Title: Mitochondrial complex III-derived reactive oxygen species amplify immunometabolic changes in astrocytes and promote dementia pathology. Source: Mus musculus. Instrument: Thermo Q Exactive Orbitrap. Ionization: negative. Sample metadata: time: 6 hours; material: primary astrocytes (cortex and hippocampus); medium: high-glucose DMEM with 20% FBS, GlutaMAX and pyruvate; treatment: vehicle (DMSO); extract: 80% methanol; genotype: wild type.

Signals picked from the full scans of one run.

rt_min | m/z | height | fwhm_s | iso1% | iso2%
12.90 | 526.832 | 4.0e4 | 15 | - | -
12.90 | 139.040 | 3.6e4 | 10 | - | -
12.90 | 316.909 | 3.4e4 | 20 | - | -
12.90 | 276.861 | 3.4e4 | 17 | - | -
12.90 | 162.056 | 3.0e4 | 11 | - | -
12.90 | 212.075 | 3.0e4 | 28 | - | -
12.92 | 129.056 | 2.6e5 | 284 | - | -
12.92 | 387.009 | 1.9e5 | 16 | - | -
12.92 | 100.004 | 1.7e5 | 304 | - | -
12.92 | 632.781 | 8.1e4 | 21 | - | -
12.92 | 135.031 | 4.5e4 | 9 | - | -
12.92 | 644.906 | 3.9e4 | 20 | - | -
12.92 | 185.056 | 3.1e4 | 12 | - | -
12.92 | 140.986 | 3.0e4 | 18 | - | -
12.94 | 289.033 | 4.0e5 | 16 | 8 | -
12.94 | 434.863 | 1.1e5 | 17 | - | -
12.94 | 706.811 | 7.2e4 | 20 | - | -
12.94 | 425.080 | 6.2e4 | 12 | - | -
12.94 | 414.885 | 5.9e4 | 21 | - | -
12.94 | 480.981 | 5.1e4 | 11 | - | -
12.94 | 124.051 | 5.0e4 | 267 | - | -
12.94 | 150.056 | 3.5e4 | 282 | - | -
12.94 | 155.035 | 3.2e4 | 21 | - | -
12.96 | 283.264 | 8.0e4 | 298 | - | -
12.96 | 305.032 | 5.8e4 | 9 | - | -
12.96 | 826.762 | 5.4e4 | 14 | - | -
12.96 | 484.986 | 3.8e4 | 7 | - | -
12.96 | 119.025 | 3.6e4 | 12 | - | -
12.96 | 194.996 | 3.3e4 | 15 | - | -
12.98 | 532.841 | 9.0e4 | 20 | - | -
12.98 | 511.846 | 6.7e4 | 21 | - | -
12.98 | 630.817 | 6.5e4 | 14 | - | -
12.98 | 177.078 | 6.3e4 | 291 | - | -
12.98 | 730.753 | 3.9e4 | 15 | - | -
12.98 | 434.930 | 3.7e4 | 6 | - | -
12.98 | 254.936 | 3.6e4 | 20 | - | -
12.98 | 248.023 | 3.6e4 | 9 | - | -
13.00 | 188.056 | 9.7e4 | 21 | - | -
13.00 | 379.955 | 7.7e4 | 11 | - | -
13.00 | 414.867 | 7.1e4 | 20 | - | -
13.00 | 167.035 | 5.8e4 | 293 | - | -
13.00 | 504.052 | 5.7e4 | 12 | - | -
13.00 | 187.097 | 5.4e4 | 289 | - | -
13.00 | 654.761 | 3.1e4 | 14 | - | -
13.02 | 406.075 | 3.9e5 | 11 | 13 | -
13.02 | 90.028 | 7.4e4 | 81 | - | -
13.02 | 94.990 | 5.6e4 | 17 | - | -
13.02 | 336.886 | 5.6e4 | 21 | - | -
13.02 | 231.994 | 4.9e4 | 15 | - | -
13.02 | 307.080 | 3.9e4 | 11 | - | -
13.02 | 352.913 | 3.6e4 | 12 | - | -
13.02 | 454.838 | 3.5e4 | 20 | - | -
13.04 | 237.980 | 4.4e5 | 12 | - | -
13.04 | 281.978 | 3.3e5 | 11 | - | -
13.04 | 83.025 | 1.8e5 | 303 | - | -
13.04 | 532.825 | 1.0e5 | 17 | - | -
13.04 | 336.953 | 9.1e4 | 11 | - | -
13.04 | 401.937 | 4.9e4 | 11 | - | -
13.04 | 552.802 | 4.5e4 | 12 | - | -
13.04 | 391.966 | 4.1e4 | 7 | - | -
13.06 | 274.025 | 4.2e5 | 11 | - | -
13.06 | 294.083 | 1.2e5 | 12 | - | -
13.06 | 114.936 | 6.7e4 | 39 | - | -
13.08 | 266.967 | 2.0e5 | 38 | - | -
13.08 | 331.947 | 1.3e5 | 10 | - | -
13.08 | 165.055 | 6.4e4 | 31 | - | -
13.08 | 350.949 | 5.4e4 | 9 | - | -
13.08 | 101.035 | 3.5e4 | 25 | - | -
13.08 | 127.999 | 3.2e4 | 38 | - | -
13.08 | 350.937 | 3.2e4 | 10 | - | -
13.08 | 199.072 | 3.0e4 | 10 | - | -
13.10 | 232.939 | 1.2e5 | 17 | - | -
13.10 | 290.981 | 1.2e5 | 9 | - | -
13.10 | 252.973 | 1.2e5 | 12 | - | -
13.10 | 144.066 | 1.0e5 | 295 | - | -
13.10 | 196.012 | 8.8e4 | 12 | - | -
13.10 | 117.008 | 7.9e4 | 18 | - | -
13.10 | 268.916 | 5.2e4 | 9 | - | -
13.10 | 270.038 | 4.6e4 | 11 | - | -
13.10 | 140.071 | 4.1e4 | 9 | - | -
13.10 | 82.041 | 3.7e4 | 172 | - | -
13.10 | 607.104 | 3.1e4 | 11 | - | -
13.12 | 133.054 | 1.8e5 | 10 | - | -
13.12 | 308.992 | 1.5e5 | 11 | - | -
13.12 | 72.993 | 1.2e5 | 43 | - | -
13.12 | 919.864 | 1.0e5 | 12 | - | -
13.12 | 133.024 | 1.0e5 | 15 | - | -
13.12 | 215.004 | 6.8e4 | 14 | - | -
13.12 | 351.104 | 5.0e4 | 10 | - | -
13.12 | 116.934 | 3.4e4 | 208 | - | -
13.14 | 96.973 | 1.5e5 | 20 | - | -
13.14 | 241.012 | 1.5e5 | 13 | - | -
13.14 | 338.988 | 1.2e5 | 16 | - | -
13.14 | 98.949 | 7.7e4 | 39 | - | -
13.14 | 843.868 | 7.4e4 | 30 | - | -
13.14 | 157.025 | 4.2e4 | 16 | - | -
13.14 | 941.843 | 4.2e4 | 31 | - | -
13.14 | 200.056 | 4.2e4 | 76 | - | -
13.14 | 145.087 | 3.6e4 | 11 | - | -
13.16 | 821.887 | 1.6e5 | 23 | - | -
